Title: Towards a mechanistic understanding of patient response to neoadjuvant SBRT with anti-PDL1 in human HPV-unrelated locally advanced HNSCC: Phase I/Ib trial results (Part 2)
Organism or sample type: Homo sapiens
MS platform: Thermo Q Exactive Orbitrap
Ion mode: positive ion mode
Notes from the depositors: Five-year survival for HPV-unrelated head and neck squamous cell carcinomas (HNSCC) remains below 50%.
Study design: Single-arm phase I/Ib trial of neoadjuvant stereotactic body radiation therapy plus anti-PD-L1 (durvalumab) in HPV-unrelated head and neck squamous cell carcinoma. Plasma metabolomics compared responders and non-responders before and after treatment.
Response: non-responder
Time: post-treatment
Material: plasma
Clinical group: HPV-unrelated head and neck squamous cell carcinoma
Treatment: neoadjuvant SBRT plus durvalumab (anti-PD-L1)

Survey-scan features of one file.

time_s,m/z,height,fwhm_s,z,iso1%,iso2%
19,122.096,2.5e4,18,-,-,-
19,224.039,3.5e4,15,-,-,-
19,135.101,2.9e4,5,-,-,-
19,180.950,2.8e4,16,-,-,-
19,91.050,2.3e4,6,-,-,-
20,102.536,2.9e4,15,-,-,-
20,166.004,2.8e4,25,-,-,-
20,161.128,2.7e4,8,-,-,-
20,112.076,2.6e4,26,-,-,-
20,132.066,2.6e4,13,-,-,-
20,209.028,2.5e4,15,-,-,-
20,236.956,2.3e4,12,-,-,-
20,157.974,2.3e4,8,-,-,-
20,223.096,2.3e4,6,-,-,-
20,183.138,2.2e4,11,-,-,-
20,206.988,2.2e4,4,-,-,-
20,232.154,2.2e4,8,-,-,-
20,201.991,2.2e4,4,-,-,-
20,187.931,3.1e4,20,-,-,-
20,136.925,2.3e4,31,-,-,-
20,189.979,2.0e4,5,-,-,-
20,200.991,1.9e4,4,-,-,-
20,177.956,3.2e4,8,-,-,-
20,149.988,3.0e4,28,-,-,-
20,102.066,3.0e4,31,-,-,-
20,234.133,2.8e4,12,-,-,-
20,159.006,2.7e4,26,-,-,-
20,152.036,2.5e4,16,-,-,-
20,269.902,2.4e4,15,-,-,-
20,165.091,2.3e4,8,-,-,-
20,212.944,1.9e4,3,-,-,-
20,117.980,1.9e4,3,-,-,-
21,324.883,2.9e4,12,-,-,-
21,241.216,2.5e4,10,-,-,-
21,135.080,2.1e4,7,-,-,-
21,112.520,9.2e4,15,-,-,-
21,116.524,3.6e4,12,-,-,-
21,113.107,2.5e4,2,-,-,-
21,162.002,2.1e4,9,-,-,-
22,290.887,2.5e4,18,-,-,-
22,174.112,2.1e4,5,-,-,-
22,215.010,2.0e4,6,-,-,-
22,129.053,2.3e4,15,-,-,-
23,135.117,2.0e4,4,-,-,-
23,166.999,1.8e4,4,-,-,-
23,250.147,2.0e4,6,-,-,-
23,173.117,2.0e4,3,-,-,-
23,371.019,1.8e4,3,-,-,-
23,219.966,2.2e4,8,-,-,-
23,337.014,1.9e4,4,-,-,-
24,127.112,2.2e4,10,-,-,-
24,107.019,2.0e4,4,-,-,-
24,242.042,2.1e4,5,-,-,-
24,85.028,2.6e4,11,-,-,-
24,183.033,2.5e4,3,-,-,-
24,97.065,2.4e4,12,-,-,-
25,113.107,2.3e4,9,-,-,-
25,102.508,2.0e4,2,-,-,-
26,96.515,2.9e4,5,-,-,-
26,135.926,2.7e4,27,-,-,-
26,117.980,2.1e4,10,-,-,-
26,132.531,1.9e5,2,-,-,-
26,193.989,3.6e4,9,-,-,-
26,129.055,2.9e4,10,-,-,-
26,97.040,2.7e4,15,-,-,-
26,350.015,2.5e4,14,-,-,-
26,162.002,2.5e4,3,-,-,-
26,129.091,2.2e4,4,-,-,-
26,72.937,2.2e4,4,-,-,-
26,193.999,2.1e4,3,-,-,-
26,278.897,1.9e4,3,-,-,-
26,176.927,2.6e4,10,-,-,-
26,116.082,2.2e4,4,-,-,-
27,135.117,2.1e4,2,-,-,-
27,115.039,2.3e4,7,-,-,-
27,125.060,2.1e4,10,-,-,-
28,99.014,5.3e4,8,-,-,-
28,208.029,2.6e4,13,-,-,-
28,183.138,2.4e4,5,-,-,-
28,114.066,2.2e4,6,-,-,-
28,124.097,1.9e4,3,-,-,-
29,204.989,3.2e4,17,-,-,-
29,229.011,2.9e4,23,-,-,-
29,198.978,2.4e4,3,-,-,-
29,254.050,2.2e4,3,-,-,-
29,124.978,2.2e4,5,-,-,-
29,173.030,2.2e4,8,-,-,-
30,101.012,3.3e4,4,-,-,-
30,227.200,2.6e4,9,-,-,-
30,96.515,2.4e4,2,-,-,-
30,213.023,2.3e4,5,-,-,-
30,324.882,3.1e4,7,-,-,-
30,173.081,2.8e4,14,-,-,-
30,326.937,2.7e4,21,-,-,-
30,137.079,2.6e4,7,-,-,-
30,185.154,2.5e4,3,-,-,-
30,250.147,2.5e4,4,-,-,-
30,234.170,2.3e4,4,-,-,-
30,213.185,2.3e4,6,-,-,-
30,161.128,2.1e4,6,-,-,-
30,232.154,2.0e4,3,-,-,-
30,253.070,2.3e4,3,-,-,-
31,152.071,2.3e4,6,-,-,-
31,209.153,2.3e4,5,-,-,-
31,84.960,2.2e4,4,-,-,-
31,162.002,2.0e4,2,-,-,-
31,325.220,3.0e4,17,-,-,-
31,323.885,2.9e4,17,-,-,-
31,278.897,2.0e4,2,-,-,-
31,166.999,1.9e4,3,-,-,-
32,70.492,2.5e4,3,-,-,-
32,139.039,2.3e4,6,-,-,-
32,156.997,2.9e4,4,-,-,-
32,195.138,2.6e4,4,-,-,-
32,85.028,1.9e4,3,-,-,-
32,350.015,2.5e4,4,-,-,-
32,159.084,2.4e4,16,-,-,-
33,219.966,2.8e4,3,-,-,-
33,180.951,3.0e5,1,-,-,-
33,167.963,2.7e5,2,-,-,-
33,171.959,1.2e5,1,-,-,-
34,271.916,3.0e5,1,-,-,-
34,153.948,3.0e5,2,-,-,-
34,89.507,2.8e5,2,-,-,-
34,99.014,1.1e5,2,-,-,-
34,74.032,4.6e5,1,-,-,-
34,171.043,1.9e5,3,-,-,-
34,136.062,1.6e5,2,-,-,-
34,91.529,1.2e5,1,-,-,-
34,186.027,9.5e4,3,-,-,-
34,170.012,9.4e4,3,-,-,-
35,247.948,3.7e5,3,-,-,-
35,410.950,3.6e5,3,-,-,-
35,359.895,3.4e5,3,-,-,-
35,159.017,3.2e5,3,-,-,-
35,263.925,2.9e5,3,-,-,-
35,198.010,2.9e5,3,-,-,-
35,288.938,2.5e5,3,-,-,-
35,371.921,2.5e5,2,-,-,-
35,394.973,2.4e5,2,-,-,-
35,279.924,2.4e5,3,-,-,-
35,299.963,2.3e5,2,-,-,-
35,133.968,1.9e5,3,-,-,-
35,273.916,1.9e5,3,-,-,-
35,302.003,1.8e5,2,-,-,-
35,263.946,1.7e5,2,-,-,-
35,168.025,1.5e5,2,-,-,-
35,211.039,1.5e5,3,-,-,-
35,298.966,1.3e5,3,-,-,-
35,212.032,1.2e5,3,-,-,-
35,71.530,1.2e5,2,-,-,-
35,258.937,1.1e5,2,-,-,-
35,195.061,1.1e5,1,-,-,-
35,455.910,1.1e5,2,-,-,-
35,177.051,1.1e5,1,-,-,-
35,282.997,9.6e4,3,-,-,-
35,200.007,7.9e4,2,-,-,-
35,272.961,3.9e5,2,-,-,-
35,299.971,3.6e5,3,-,-,-
35,254.986,3.4e5,2,-,-,-
35,184.003,2.9e5,3,-,-,-
35,283.993,2.5e5,3,-,-,-
35,218.983,2.4e5,3,-,-,-
35,158.981,2.0e5,3,-,-,-
35,235.952,1.7e5,2,-,-,-
35,216.018,1.6e5,3,-,-,-
35,170.041,1.5e5,2,-,-,-
35,489.853,1.5e5,2,-,-,-
35,249.945,1.3e5,2,-,-,-
35,231.971,1.3e5,2,-,-,-
35,371.957,1.3e5,2,-,-,-
35,197.041,1.3e5,3,-,-,-
35,361.892,1.3e5,2,-,-,-
35,325.019,1.2e5,2,-,-,-
35,312.920,1.1e5,1,-,-,-
35,174.995,9.7e4,2,-,-,-
35,258.943,7.6e4,2,-,-,-
35,229.937,3.2e5,3,-,-,-
35,105.003,3.0e5,3,-,-,-
35,442.877,2.8e5,2,1,39,-
35,186.019,2.6e5,3,-,-,-
35,325.951,2.1e5,2,-,-,-
35,251.929,1.9e5,3,-,-,-
35,244.946,1.7e5,2,-,-,-
35,177.007,1.7e5,2,-,-,-
35,372.924,1.3e5,2,-,-,-
35,274.958,1.2e5,3,-,-,-
35,222.899,1.1e5,2,-,-,-
35,305.912,1.1e5,2,-,-,-
35,160.987,1.1e5,2,-,-,-
35,65.011,1.1e5,2,-,-,-
35,160.524,1.1e5,2,-,-,-
35,398.905,1.0e5,1,-,-,-
35,204.888,9.0e4,2,-,-,-
35,225.029,7.9e4,2,-,-,-
36,170.066,4.0e5,3,-,-,-
36,165.051,3.7e5,3,-,-,-
36,328.897,3.5e5,3,-,-,-
36,117.990,2.3e5,3,-,-,-
36,144.992,1.7e5,3,-,-,-
36,92.541,1.5e5,3,-,-,-
36,139.527,1.3e5,1,-,-,-
36,155.013,1.1e5,3,-,-,-
36,79.516,1.0e5,2,-,-,-
36,186.044,3.9e5,3,-,-,-
36,181.028,3.8e5,3,-,-,-
36,346.908,3.8e5,3,-,-,-
36,274.914,3.7e5,3,-,-,-
36,315.941,3.5e5,3,-,-,-
36,140.002,3.4e5,3,-,-,-
36,138.511,3.3e5,2,-,-,-
36,86.993,2.8e5,2,-,-,-
36,156.014,2.6e5,3,-,-,-
36,375.873,2.4e5,3,-,-,-
36,588.813,2.4e5,2,-,-,-
36,136.008,2.4e5,2,-,-,-
36,333.447,2.4e5,2,-,-,-
36,126.983,2.4e5,3,-,-,-
36,483.904,2.3e5,2,-,-,-
36,106.029,2.2e5,3,-,-,-
36,260.924,2.2e5,3,-,-,-
36,243.959,2.1e5,3,-,-,-
36,101.053,2.0e5,3,-,-,-
36,106.023,2.0e5,3,-,-,-
36,247.912,1.9e5,3,-,-,-
36,127.003,1.8e5,2,-,-,-
36,175.003,1.7e5,3,-,-,-
36,145.017,1.7e5,3,-,-,-
36,218.910,1.5e5,3,-,-,-
36,115.028,1.5e5,3,-,-,-
36,159.024,1.4e5,2,-,-,-
36,142.071,1.4e5,3,-,-,-
36,68.982,1.4e5,2,-,-,-
36,142.035,1.4e5,3,-,-,-
36,274.950,1.3e5,3,-,-,-
36,105.021,1.2e5,3,-,-,-
36,174.991,1.0e5,3,-,-,-
36,81.016,1.0e5,2,-,-,-
36,140.015,1.0e5,2,-,-,-
36,201.018,9.6e4,2,-,-,-
36,148.515,9.5e4,2,-,-,-
36,213.018,4.5e5,4,-,-,-
36,362.885,4.1e5,2,-,-,-
36,81.014,3.7e5,2,-,-,-
36,396.885,3.6e5,2,-,-,-
36,474.833,3.4e5,2,-,-,-
36,426.928,3.2e5,3,-,-,-
36,300.963,3.1e5,3,-,-,-
36,231.065,3.0e5,2,-,-,-
36,499.882,2.8e5,3,-,-,-
36,115.087,2.7e5,3,-,-,-
36,157.028,2.4e5,4,-,-,-
36,111.549,2.4e5,3,-,-,-
36,377.913,2.4e5,1,-,-,-
36,80.988,2.3e5,2,-,-,-
36,515.859,2.3e5,3,-,-,-
36,158.049,2.3e5,3,-,-,-
36,113.035,2.2e5,3,-,-,-
36,91.527,2.0e5,2,-,-,-
36,146.500,2.0e5,2,-,-,-
36,320.923,1.9e5,2,-,-,-
36,93.024,1.9e5,2,-,-,-
36,117.022,1.7e5,3,-,-,-
36,158.012,1.6e5,3,-,-,-
36,74.975,1.6e5,3,-,-,-
36,389.894,1.5e5,2,-,-,-
36,134.012,1.5e5,2,-,-,-
36,103.532,1.4e5,3,-,-,-
36,133.976,1.3e5,2,-,-,-
36,244.085,1.2e5,3,-,-,-
36,398.426,9.5e4,2,-,-,-
37,464.872,4.5e5,1,-,-,-
37,143.011,3.9e5,4,-,-,-
37,72.009,3.7e5,3,-,-,-
37,300.915,3.7e5,2,-,-,-
37,104.523,3.7e5,3,-,-,-
37,453.888,3.3e5,1,-,-,-
37,93.015,2.6e5,2,-,-,-
37,437.911,2.5e5,1,-,-,-
37,101.528,2.4e5,2,-,-,-
37,155.505,2.4e5,2,-,-,-
37,85.515,1.9e5,2,-,-,-
37,92.024,1.6e5,2,-,-,-
37,104.532,1.6e5,3,-,-,-
37,70.511,1.5e5,3,-,-,-
37,538.877,4.2e5,1,-,-,-
37,366.866,3.8e5,1,-,-,-
37,434.853,3.3e5,1,-,-,-
37,292.914,2.8e5,1,-,-,-
37,606.863,2.8e5,1,-,-,-
37,570.827,2.8e5,1,-,-,-
37,638.816,2.7e5,1,-,-,-
37,278.893,2.4e5,2,-,-,-
37,674.850,2.1e5,1,-,-,-
37,736.819,1.8e5,1,-,-,-
37,253.047,1.7e5,2,-,-,-
37,320.869,3.4e5,2,-,-,-
37,202.228,2.8e5,2,-,-,-
37,706.803,2.1e5,1,-,-,-
37,177.996,2.1e5,2,-,-,-
37,456.844,2.1e5,1,-,-,-
37,224.927,2.0e5,1,-,-,-
37,321.034,2.0e5,2,-,-,-
37,111.537,1.8e5,4,-,-,-
37,173.078,1.7e5,3,-,-,-
37,317.115,1.4e5,3,-,-,-
37,592.819,1.4e5,1,-,-,-
37,388.857,1.4e5,1,-,-,-
38,848.795,4.5e5,1,-,-,-
38,900.808,4.2e5,1,-,-,-
38,270.977,3.8e5,2,-,-,-
38,544.893,2.9e5,1,-,-,-
38,612.881,2.9e5,1,-,-,-
38,639.854,2.9e5,1,-,-,-
38,524.832,1.8e5,1,-,-,-
38,728.794,1.7e5,1,-,-,-
38,193.035,1.4e5,1,-,-,-
38,313.035,3.3e5,2,-,-,-
38,155.079,3.2e5,2,-,-,-
38,381.023,1.3e5,1,-,-,-
38,245.048,1.3e5,1,-,-,-
38,286.951,1.3e5,1,-,-,-
38,150.977,1.0e5,2,-,-,-
38,200.040,4.6e5,2,-,-,-
38,178.059,4.0e5,2,-,-,-
38,176.936,3.8e5,1,-,-,-
38,396.871,3.8e5,1,-,-,-
38,197.101,3.6e5,2,-,-,-
38,105.042,3.3e5,2,-,-,-
38,726.824,3.2e5,1,1,50,-
38,532.846,2.9e5,1,-,-,-
38,464.859,2.8e5,1,-,-,-
38,328.884,2.2e5,1,-,-,-
38,201.088,2.1e5,3,-,-,-
38,886.760,2.1e5,1,-,-,-
38,263.013,1.6e5,1,-,-,-
38,336.015,1.6e5,1,-,-,-
38,192.074,1.5e5,2,-,-,-
38,298.052,1.4e5,3,-,-,-
38,205.154,1.4e5,2,-,-,-
38,129.052,1.3e5,3,-,-,-
38,132.987,1.3e5,2,-,-,-
39,108.949,4.3e5,2,-,-,-
39,188.176,3.4e5,2,-,-,-
39,896.794,3.2e5,1,-,-,-
39,750.787,2.9e5,1,-,-,-
39,79.990,2.3e5,2,-,-,-
39,192.910,2.0e5,1,-,-,-
39,84.911,7.6e4,1,-,-,-
39,120.003,4.4e5,1,-,-,-
39,165.988,1.5e5,1,-,-,-
39,121.974,9.7e4,1,-,-,-
40,148.004,4.5e5,2,-,-,-
40,156.877,4.0e5,2,-,-,-
40,306.957,4.0e5,1,-,-,-
40,170.854,3.9e5,1,-,-,-
40,228.813,3.6e5,1,-,-,-
40,152.032,3.4e5,2,-,-,-
40,214.057,3.2e5,3,-,-,-
40,177.025,2.9e5,2,-,-,-
40,133.061,2.7e5,1,-,-,-
40,185.960,2.3e5,1,-,-,-
40,142.901,2.2e5,1,-,-,-
40,155.042,1.9e5,1,-,-,-
40,106.086,1.6e5,1,-,-,-
40,214.006,3.7e5,1,-,-,-
40,436.883,3.5e5,2,-,-,-
40,115.063,1.7e5,2,-,-,-
40,265.023,1.6e5,1,-,-,-
40,238.862,1.4e5,1,-,-,-
40,365.105,2.8e5,3,-,-,-
40,133.050,1.8e5,2,-,-,-
40,87.080,1.3e5,6,-,-,-
41,276.119,4.0e5,2,-,-,-
41,533.119,3.9e5,2,-,-,-
41,555.101,3.8e5,1,-,-,-
41,418.998,3.4e5,3,-,-,-
41,179.055,2.8e5,3,-,-,-
41,390.991,2.7e5,2,-,-,-
41,555.080,2.3e5,1,-,-,-
41,88.038,2.0e5,2,-,-,-
41,171.076,1.2e5,4,-,-,-
41,257.074,3.8e5,6,-,-,-
41,141.066,3.5e5,2,-,-,-
41,381.025,3.4e5,2,-,-,-
41,271.089,3.4e5,2,-,-,-
41,369.009,3.3e5,3,-,-,-
41,305.206,1.8e5,2,-,-,-
41,749.110,1.3e5,2,-,-,-
41,115.039,8.9e4,3,-,-,-
41,98.060,7.5e4,7,-,-,-
41,119.016,4.5e5,1,-,-,-
41,175.108,4.5e5,2,-,-,-
41,122.096,4.4e5,1,-,-,-
41,233.113,4.3e5,2,-,-,-
41,307.112,4.3e5,1,-,-,-
41,267.058,4.2e5,1,-,-,-
41,189.123,4.2e5,2,-,-,-
41,194.117,4.1e5,1,-,-,-
41,321.201,3.9e5,2,-,-,-
